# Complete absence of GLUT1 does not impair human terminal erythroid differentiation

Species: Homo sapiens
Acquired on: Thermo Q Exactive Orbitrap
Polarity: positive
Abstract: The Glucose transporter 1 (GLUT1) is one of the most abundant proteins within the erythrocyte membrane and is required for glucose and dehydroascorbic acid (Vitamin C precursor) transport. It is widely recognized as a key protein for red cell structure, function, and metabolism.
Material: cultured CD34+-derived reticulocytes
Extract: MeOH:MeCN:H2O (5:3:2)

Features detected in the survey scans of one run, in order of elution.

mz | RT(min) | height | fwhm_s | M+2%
273.8913 | 3.91 | 9.6e4 | 4 | -
157.0058 | 3.91 | 9.5e4 | 8 | -
110.9643 | 3.91 | 9.2e4 | 10 | -
281.3729 | 3.91 | 8.3e4 | 5 | -
337.8509 | 3.91 | 7.5e4 | 5 | -
69.0707 | 3.91 | 5.8e4 | 6 | -
779.3352 | 3.91 | 9.4e4 | 5 | -
133.9740 | 3.91 | 6.1e4 | 3 | -
139.9985 | 3.92 | 2.9e5 | 8 | -
135.9921 | 3.92 | 1.2e5 | 12 | -
290.8868 | 3.92 | 9.3e4 | 6 | -
395.7952 | 3.92 | 7.7e4 | 8 | -
224.0114 | 3.92 | 2.6e5 | 7 | -
166.9829 | 3.92 | 9.9e4 | 12 | -
140.9810 | 3.92 | 5.6e4 | 4 | -
131.9617 | 3.93 | 1.6e5 | 11 | -
81.9996 | 3.93 | 9.4e4 | 12 | -
80.0502 | 3.93 | 7.9e4 | 27 | -
199.0292 | 3.93 | 7.7e4 | 7 | -
445.1195 | 3.93 | 7.6e4 | 7 | -
142.9496 | 3.93 | 6.1e4 | 12 | -
714.5566 | 3.94 | 2.1e5 | 5 | -
129.9586 | 3.94 | 1.6e5 | 8 | -
180.0216 | 3.94 | 1.4e5 | 6 | -
857.3676 | 3.94 | 1.3e5 | 3 | -
140.9664 | 3.94 | 9.1e4 | 8 | -
196.9932 | 3.94 | 7.9e4 | 2 | -
225.8889 | 3.94 | 6.9e4 | 6 | -
127.9797 | 3.94 | 6.5e4 | 8 | -
433.8184 | 3.94 | 6.2e4 | 5 | -
129.9345 | 3.94 | 2.9e5 | 16 | -
300.9202 | 3.94 | 2.2e5 | 8 | -
331.9143 | 3.94 | 1.2e5 | 7 | -
243.3951 | 3.94 | 1.1e5 | 10 | -
255.9386 | 3.94 | 9.3e4 | 7 | -
83.4988 | 3.94 | 9.1e4 | 5 | -
168.9985 | 3.94 | 7.7e4 | 9 | -
102.0917 | 3.94 | 6.8e4 | 4 | -
250.3848 | 3.94 | 6.5e4 | 3 | -
112.9562 | 3.95 | 2.9e5 | 18 | -
258.8860 | 3.95 | 2.3e5 | 8 | -
354.7683 | 3.95 | 1.9e5 | 8 | -
129.9790 | 3.95 | 1.8e5 | 15 | -
316.8908 | 3.95 | 1.6e5 | 10 | -
262.8773 | 3.95 | 1.1e5 | 5 | -
172.8624 | 3.95 | 1.0e5 | 8 | -
244.9072 | 3.95 | 9.8e4 | 4 | -
226.8965 | 3.95 | 9.4e4 | 10 | -
90.9483 | 3.95 | 8.9e4 | 23 | -
115.9796 | 3.95 | 3.1e5 | 10 | -
148.4743 | 3.95 | 2.9e5 | 6 | -
147.9704 | 3.95 | 2.5e5 | 5 | -
70.9426 | 3.95 | 1.9e5 | 10 | -
151.9373 | 3.95 | 1.9e5 | 19 | -
275.8644 | 3.95 | 1.9e5 | 10 | -
464.7218 | 3.95 | 1.8e5 | 6 | -
68.4904 | 3.95 | 1.6e5 | 8 | -
183.9818 | 3.95 | 1.5e5 | 7 | -
236.8333 | 3.95 | 1.5e5 | 9 | -
142.9556 | 3.95 | 1.5e5 | 10 | -
126.9555 | 3.95 | 1.3e5 | 4 | -
119.0255 | 3.95 | 1.2e5 | 7 | -
319.8883 | 3.95 | 1.2e5 | 8 | -
264.8860 | 3.95 | 1.1e5 | 8 | -
165.9941 | 3.95 | 1.1e5 | 10 | -
297.8675 | 3.95 | 1.0e5 | 4 | -
190.9433 | 3.95 | 9.9e4 | 9 | -
363.7893 | 3.95 | 9.8e4 | 6 | -
96.0114 | 3.95 | 9.7e4 | 8 | -
184.4276 | 3.95 | 9.4e4 | 10 | -
263.9083 | 3.95 | 7.8e4 | 7 | -
94.9662 | 3.95 | 7.6e4 | 9 | -
193.4328 | 3.95 | 7.4e4 | 8 | -
320.7921 | 3.95 | 7.4e4 | 3 | -
392.7919 | 3.95 | 6.8e4 | 3 | -
454.6930 | 3.95 | 6.8e4 | 4 | -
179.9906 | 3.95 | 6.3e4 | 3 | -
495.7194 | 3.95 | 5.2e4 | 4 | -
94.9463 | 3.95 | 4.8e4 | 2 | -
69.4946 | 3.96 | 3.1e5 | 7 | -
295.8703 | 3.96 | 2.1e5 | 9 | -
105.9541 | 3.96 | 2.0e5 | 11 | -
162.4716 | 3.96 | 1.9e5 | 4 | -
127.9611 | 3.96 | 1.8e5 | 6 | -
157.9738 | 3.96 | 1.8e5 | 11 | -
291.8841 | 3.96 | 1.7e5 | 10 | -
193.9888 | 3.96 | 1.6e5 | 7 | -
197.0006 | 3.96 | 1.3e5 | 7 | -
218.8673 | 3.96 | 1.2e5 | 4 | -
90.9039 | 3.96 | 1.0e5 | 8 | -
74.0330 | 3.96 | 8.1e4 | 8 | -
245.8548 | 3.96 | 7.8e4 | 10 | -
132.9776 | 3.96 | 7.7e4 | 8 | -
136.9663 | 3.96 | 6.8e4 | 3 | -
102.1281 | 3.96 | 6.7e4 | 6 | -
536.1648 | 3.96 | 6.2e4 | 9 | -
99.0109 | 3.96 | 3.0e5 | 9 | -
286.8909 | 3.96 | 2.8e5 | 8 | -
305.8989 | 3.96 | 2.8e5 | 9 | -
92.0069 | 3.96 | 2.6e5 | 6 | -
171.9928 | 3.96 | 2.4e5 | 28 | -
89.0034 | 3.96 | 2.3e5 | 4 | -
272.9017 | 3.96 | 2.2e5 | 10 | -
247.9430 | 3.96 | 1.8e5 | 11 | -
304.8913 | 3.96 | 1.7e5 | 6 | -
101.0121 | 3.96 | 1.4e5 | 6 | -
133.9745 | 3.96 | 1.4e5 | 4 | -
247.8628 | 3.96 | 1.3e5 | 6 | -
230.8899 | 3.96 | 1.3e5 | 10 | -
327.9180 | 3.96 | 1.2e5 | 5 | -
145.9732 | 3.96 | 1.2e5 | 8 | -
175.4916 | 3.96 | 1.2e5 | 2 | -
505.7485 | 3.96 | 1.0e5 | 4 | -
224.9881 | 3.96 | 9.9e4 | 3 | -
160.9694 | 3.96 | 9.6e4 | 7 | -
87.5059 | 3.96 | 9.5e4 | 8 | -
133.9599 | 3.96 | 9.0e4 | 5 | -
213.9459 | 3.96 | 8.6e4 | 8 | -
356.7663 | 3.96 | 8.4e4 | 9 | -
306.8938 | 3.96 | 8.1e4 | 10 | -
332.9106 | 3.96 | 8.0e4 | 6 | -
245.8653 | 3.96 | 7.7e4 | 8 | -
163.9647 | 3.96 | 7.5e4 | 7 | -
201.9907 | 3.96 | 7.5e4 | 13 | -
372.7347 | 3.96 | 7.4e4 | 6 | -
319.7928 | 3.96 | 6.9e4 | 5 | -
582.6571 | 3.96 | 6.1e4 | 3 | -
129.9535 | 3.96 | 5.6e4 | 5 | -
201.8648 | 3.96 | 5.4e4 | 4 | -
177.9795 | 3.96 | 4.9e4 | 3 | -
116.9758 | 3.96 | 4.5e4 | 2 | -
90.5104 | 3.97 | 2.9e5 | 5 | -
78.4997 | 3.97 | 2.3e5 | 8 | -
86.0070 | 3.97 | 1.3e5 | 6 | -
336.8021 | 3.97 | 1.1e5 | 7 | -
105.5202 | 3.97 | 1.1e5 | 8 | -
247.8654 | 3.97 | 9.1e4 | 3 | -
132.9747 | 3.97 | 8.6e4 | 8 | -
183.9617 | 3.97 | 6.2e4 | 9 | -
303.9037 | 3.97 | 5.1e4 | 2 | -
462.7263 | 3.97 | 4.9e4 | 4 | -
248.8622 | 3.97 | 1.2e5 | 11 | -
78.4987 | 3.97 | 9.1e4 | 14 | -
84.9951 | 3.97 | 8.4e4 | 7 | -
196.9932 | 3.97 | 5.4e4 | 5 | -
130.0498 | 3.97 | 4.7e4 | 3 | -
225.4537 | 3.97 | 4.1e4 | 2 | -
357.8229 | 3.98 | 8.6e4 | 6 | -
170.9849 | 3.98 | 6.8e4 | 9 | -
273.8912 | 3.98 | 6.2e4 | 2 | -
88.0112 | 3.98 | 5.2e4 | 2 | -
119.0139 | 3.98 | 2.7e5 | 23 | -
173.9564 | 3.98 | 1.0e5 | 7 | -
217.8598 | 3.98 | 8.8e4 | 7 | -
779.6993 | 3.98 | 8.7e4 | 2 | -
178.9492 | 3.98 | 6.3e4 | 6 | -
271.8939 | 3.99 | 5.8e4 | 8 | -
120.9651 | 3.99 | 5.6e4 | 8 | -
71.9302 | 3.99 | 4.3e4 | 2 | -
204.9408 | 3.99 | 2.4e5 | 7 | -
166.9907 | 3.99 | 2.2e5 | 9 | -
85.9462 | 3.99 | 9.4e4 | 15 | -
118.9429 | 3.99 | 6.4e4 | 9 | -
155.9742 | 4.00 | 3.0e5 | 14 | -
112.9721 | 4.00 | 1.7e5 | 7 | -
150.9880 | 4.00 | 1.6e5 | 5 | -
152.4890 | 4.00 | 1.4e5 | 7 | -
316.7966 | 4.00 | 1.3e5 | 7 | -
109.9620 | 4.00 | 1.1e5 | 9 | -
110.9410 | 4.00 | 1.1e5 | 11 | -
142.9835 | 4.00 | 9.9e4 | 5 | -
121.9569 | 4.00 | 8.8e4 | 11 | -
364.7973 | 4.00 | 6.4e4 | 7 | -
243.8992 | 4.00 | 5.5e4 | 6 | -
151.9864 | 4.00 | 5.4e4 | 4 | -
175.9536 | 4.00 | 5.1e4 | 3 | -
68.4959 | 4.01 | 2.1e5 | 5 | -
124.9777 | 4.01 | 1.3e5 | 10 | -
179.9906 | 4.01 | 8.8e4 | 4 | -
127.9754 | 4.01 | 8.4e4 | 11 | -
94.5473 | 4.01 | 5.8e4 | 2 | -
217.9608 | 4.01 | 3.7e4 | 3 | -
110.9536 | 4.01 | 1.6e5 | 21 | -
114.9565 | 4.01 | 8.2e4 | 5 | -
67.9358 | 4.01 | 7.5e4 | 9 | -
295.9177 | 4.01 | 6.9e4 | 3 | -
199.0293 | 4.01 | 6.8e4 | 5 | -
66.4917 | 4.01 | 5.4e4 | 12 | -
84.9383 | 4.01 | 4.8e4 | 10 | -
151.9406 | 4.01 | 4.1e4 | 8 | -
123.9645 | 4.02 | 1.6e5 | 8 | -
152.9624 | 4.02 | 1.2e5 | 8 | -
160.9643 | 4.02 | 1.2e5 | 9 | -
225.8891 | 4.02 | 7.2e4 | 10 | -
263.8893 | 4.02 | 5.1e4 | 4 | -
96.9724 | 4.02 | 8.0e4 | 5 | -
224.9880 | 4.02 | 6.8e4 | 3 | -
281.8562 | 4.02 | 5.9e4 | 4 | -
167.9442 | 4.02 | 5.1e4 | 2 | -
287.9797 | 4.02 | 4.8e4 | 7 | -
181.9775 | 4.02 | 4.6e4 | 4 | -
290.8867 | 4.02 | 4.3e4 | 1 | -
133.9746 | 4.03 | 1.4e5 | 3 | -
172.9905 | 4.03 | 1.1e5 | 12 | -
135.9259 | 4.03 | 7.1e4 | 8 | -
145.0351 | 4.03 | 4.5e4 | 9 | -
147.9449 | 4.03 | 4.2e4 | 6 | -
152.4774 | 4.03 | 2.2e5 | 9 | -
92.0068 | 4.03 | 1.6e5 | 4 | -
714.7248 | 4.03 | 8.8e4 | 3 | -
117.9669 | 4.03 | 8.4e4 | 8 | -
83.9305 | 4.03 | 8.3e4 | 18 | -
130.9330 | 4.03 | 8.0e4 | 8 | -
127.9722 | 4.04 | 2.0e5 | 13 | -
77.5011 | 4.04 | 1.6e5 | 10 | -
179.0926 | 4.04 | 1.2e5 | 5 | -
276.8964 | 4.04 | 1.2e5 | 20 | -
171.9592 | 4.04 | 8.8e4 | 11 | -
99.9697 | 4.04 | 4.9e4 | 3 | -
184.9607 | 4.04 | 4.7e4 | 15 | -
67.9976 | 4.04 | 4.6e4 | 2 | -
121.9663 | 4.04 | 3.0e5 | 15 | -
137.9641 | 4.04 | 2.2e5 | 26 | -
234.9562 | 4.04 | 2.2e5 | 15 | -
155.9669 | 4.04 | 1.1e5 | 17 | -
215.4595 | 4.04 | 9.4e4 | 5 | -
251.9287 | 4.04 | 8.4e4 | 8 | -
105.0166 | 4.04 | 4.3e4 | 3 | -
138.9720 | 4.04 | 3.6e4 | 6 | -
200.9722 | 4.05 | 2.1e5 | 29 | -
142.9665 | 4.05 | 1.3e5 | 6 | -
267.9007 | 4.05 | 5.8e4 | 3 | -
94.9463 | 4.05 | 5.1e4 | 3 | -
149.1325 | 4.05 | 3.8e4 | 3 | -
254.8438 | 4.05 | 2.6e4 | 3 | -
122.9643 | 4.06 | 2.3e5 | 4 | -
87.5063 | 4.06 | 9.5e4 | 7 | -
148.9532 | 4.06 | 4.5e4 | 7 | -
227.9825 | 4.06 | 3.4e4 | 10 | -
311.4531 | 4.06 | 5.9e4 | 6 | -
123.9698 | 4.06 | 5.7e4 | 8 | -
159.9618 | 4.07 | 4.3e4 | 28 | -
69.9945 | 4.07 | 3.0e5 | 8 | -
263.8648 | 4.07 | 4.3e4 | 6 | -
217.9491 | 4.07 | 3.6e4 | 8 | -
137.4827 | 4.08 | 3.2e4 | 3 | -
366.7979 | 4.08 | 2.6e4 | 2 | -
100.0636 | 4.09 | 1.8e5 | 6 | -
72.0691 | 4.09 | 1.2e5 | 3 | -
70.9587 | 4.09 | 3.0e4 | 20 | -
224.8814 | 4.09 | 3.9e4 | 11 | -
149.9665 | 4.11 | 3.9e4 | 24 | -
150.1124 | 4.11 | 2.2e4 | 5 | -
112.5199 | 4.11 | 1.2e5 | 2 | -
173.9565 | 4.11 | 5.7e4 | 3 | -
345.8932 | 4.11 | 4.4e4 | 9 | -
166.4750 | 4.11 | 2.6e4 | 2 | -
313.9051 | 4.11 | 2.3e4 | 9 | -
193.4329 | 4.11 | 2.1e4 | 2 | -
199.9877 | 4.12 | 2.3e5 | 13 | -
122.0716 | 4.12 | 8.2e4 | 7 | -
190.9929 | 4.12 | 5.8e4 | 10 | -
159.9649 | 4.12 | 5.8e4 | 26 | -
133.9747 | 4.12 | 1.0e5 | 17 | -
87.5062 | 4.12 | 9.6e4 | 4 | -
203.9517 | 4.13 | 4.5e4 | 7 | -
156.9660 | 4.14 | 1.2e5 | 20 | -
236.9384 | 4.14 | 7.7e4 | 27 | -
71.0612 | 4.14 | 6.9e4 | 5 | -
117.0661 | 4.14 | 2.8e4 | 7 | -
231.9466 | 4.14 | 2.3e4 | 4 | -
97.9918 | 4.14 | 2.3e4 | 5 | -
112.5201 | 4.14 | 7.9e4 | 3 | -
100.9574 | 4.14 | 5.3e4 | 3 | -
348.9467 | 4.15 | 3.6e4 | 10 | -
136.0617 | 4.16 | 1.6e5 | 25 | -
145.9296 | 4.16 | 8.3e4 | 22 | -
91.0281 | 4.16 | 2.0e4 | 7 | -
187.9597 | 4.16 | 2.2e4 | 10 | -
124.9677 | 4.16 | 1.6e4 | 3 | -
117.9351 | 4.17 | 9.5e4 | 36 | -
301.1406 | 4.17 | 1.9e4 | 4 | -
88.0049 | 4.18 | 2.1e5 | 33 | -
226.9542 | 4.18 | 3.1e4 | 11 | -
328.4332 | 4.18 | 4.6e4 | 13 | -
108.5179 | 4.18 | 3.5e4 | 5 | -
101.0118 | 4.19 | 4.2e4 | 1 | -
177.0644 | 4.19 | 3.9e4 | 16 | -
98.0605 | 4.19 | 1.4e4 | 3 | -
88.9327 | 4.20 | 1.9e4 | 32 | -
195.9121 | 4.20 | 1.9e4 | 26 | -
125.0234 | 4.20 | 1.6e4 | 3 | -
176.0133 | 4.20 | 1.5e4 | 2 | -
606.9193 | 4.20 | 5.8e4 | 42 | -
208.9436 | 4.20 | 5.7e4 | 28 | -
301.4737 | 4.20 | 5.4e4 | 7 | -
210.9326 | 4.20 | 2.1e4 | 16 | -
280.9605 | 4.21 | 5.9e4 | 9 | -
234.9330 | 4.21 | 2.7e4 | 9 | -
95.0444 | 4.21 | 2.0e4 | 2 | -
232.9800 | 4.21 | 1.6e4 | 30 | -
145.9854 | 4.22 | 1.8e4 | 2 | -
108.9142 | 4.22 | 1.8e4 | 14 | -
201.9721 | 4.22 | 1.7e4 | 3 | -
114.9484 | 4.22 | 1.6e4 | 7 | -
161.4827 | 4.22 | 1.5e4 | 4 | -
158.0811 | 4.22 | 1.5e4 | 4 | -
101.0121 | 4.23 | 3.7e4 | 10 | -
148.0183 | 4.23 | 2.0e4 | 2 | -
100.9572 | 4.23 | 1.9e4 | 2 | -
90.0014 | 4.24 | 1.8e4 | 5 | -
170.9731 | 4.24 | 1.6e4 | 25 | -
462.1460 | 4.25 | 2.0e4 | 34 | -
97.0100 | 4.25 | 1.9e4 | 18 | -
151.9407 | 4.25 | 1.8e4 | 14 | -
139.0753 | 4.25 | 1.3e4 | 2 | -
281.9457 | 4.25 | 2.8e4 | 11 | -
97.0290 | 4.25 | 1.3e4 | 43 | -
100.9572 | 4.26 | 1.7e4 | 2 | -
226.0522 | 4.26 | 1.5e4 | 17 | -
351.4359 | 4.26 | 1.5e4 | 2 | -
207.9851 | 4.26 | 1.3e4 | 7 | -
78.9997 | 4.27 | 1.2e5 | 2 | -
116.1072 | 4.27 | 1.5e4 | 2 | -
191.9345 | 4.27 | 1.5e4 | 7 | -
234.9471 | 4.27 | 2.5e4 | 27 | -
337.4385 | 4.27 | 2.4e4 | 14 | -
205.0858 | 4.27 | 1.3e4 | 4 | -
87.5063 | 4.28 | 7.9e4 | 11 | -
192.9793 | 4.28 | 1.6e4 | 4 | -
70.5151 | 4.28 | 1.4e4 | 6 | -
185.9887 | 4.29 | 1.3e4 | 4 | -
100.9575 | 4.29 | 1.7e4 | 3 | -
129.9540 | 4.31 | 1.5e4 | 23 | -
193.9206 | 4.31 | 1.2e4 | 22 | -
88.5098 | 4.32 | 2.2e5 | 5 | -
667.1757 | 4.32 | 1.3e4 | 2 | -
112.5200 | 4.33 | 1.4e4 | 3 | -
78.9997 | 4.34 | 7.9e4 | 3 | -
127.0867 | 4.34 | 1.4e4 | 10 | -
167.1067 | 4.34 | 1.3e4 | 7 | -
241.2159 | 4.34 | 1.3e4 | 4 | -
109.0763 | 4.34 | 1.2e4 | 7 | -
150.0141 | 4.34 | 1.2e4 | 3 | -
289.9657 | 4.34 | 3.4e4 | 41 | -
254.0835 | 4.34 | 1.5e4 | 29 | -
144.1382 | 4.34 | 1.2e4 | 3 | -
429.0881 | 4.34 | 1.0e4 | 5 | -
447.1161 | 4.35 | 1.3e4 | 11 | -
160.0967 | 4.35 | 1.0e4 | 3 | -
298.0815 | 4.36 | 1.4e4 | 4 | -
126.1028 | 4.37 | 2.5e4 | 16 | -
78.9997 | 4.38 | 6.5e4 | 7 | -
97.0766 | 4.38 | 1.3e4 | 5 | -
87.0560 | 4.40 | 1.7e4 | 17 | -
114.0666 | 4.40 | 1.4e4 | 9 | -
91.0281 | 4.40 | 1.2e4 | 4 | -
136.0756 | 4.40 | 9.8e3 | 4 | -
99.0558 | 4.40 | 9.5e4 | 11 | -
72.0691 | 4.40 | 1.6e4 | 5 | -
435.9487 | 4.40 | 1.3e4 | 24 | -
110.0716 | 4.40 | 1.1e4 | 6 | -
197.1032 | 4.40 | 1.1e4 | 3 | -
96.0562 | 4.40 | 1.0e4 | 3 | -
238.1295 | 4.40 | 9.6e3 | 2 | -
101.0714 | 4.43 | 4.4e4 | 24 | -
151.0755 | 4.43 | 1.1e4 | 6 | -
87.0923 | 4.43 | 3.2e4 | 15 | -
78.5012 | 4.43 | 2.9e4 | 6 | -
149.9527 | 4.45 | 1.5e4 | 19 | -
742.1950 | 4.45 | 1.2e4 | 8 | -
131.9670 | 4.45 | 1.2e4 | 12 | -
238.9274 | 4.45 | 1.1e4 | 5 | -
125.9725 | 4.46 | 9.4e3 | 3 | -
226.9544 | 4.47 | 1.4e4 | 26 | -
328.4332 | 4.47 | 1.2e4 | 5 | -
70.5151 | 4.47 | 1.3e4 | 6 | -
324.2166 | 4.47 | 1.2e4 | 28 | -
184.1444 | 4.47 | 1.0e4 | 6 | -
538.1628 | 4.47 | 1.0e4 | 10 | -
166.9430 | 4.47 | 9.1e3 | 6 | -
115.0392 | 4.49 | 8.4e3 | 5 | -
759.2212 | 4.50 | 1.1e4 | 9 | -
80.9486 | 4.50 | 8.7e3 | 7 | -
215.9116 | 4.50 | 1.2e4 | 22 | -
140.9855 | 4.50 | 1.1e4 | 27 | -
156.9747 | 4.50 | 1.0e4 | 9 | -
87.5064 | 4.51 | 4.0e4 | 21 | -
221.1536 | 4.51 | 1.0e4 | 28 | -
629.1947 | 4.51 | 1.0e4 | 22 | -
97.0098 | 4.52 | 1.3e4 | 5 | -
743.1936 | 4.52 | 9.4e3 | 23 | -
704.2104 | 4.52 | 9.2e3 | 3 | -
101.0119 | 4.53 | 1.2e4 | 4 | -
296.2217 | 4.55 | 9.4e3 | 14 | -
429.0884 | 4.55 | 8.1e3 | 6 | -
71.5304 | 4.55 | 1.0e4 | 3 | -
211.9313 | 4.56 | 1.2e4 | 7 | -
97.0100 | 4.58 | 1.4e4 | 3 | -
168.9896 | 4.58 | 1.0e4 | 8 | -
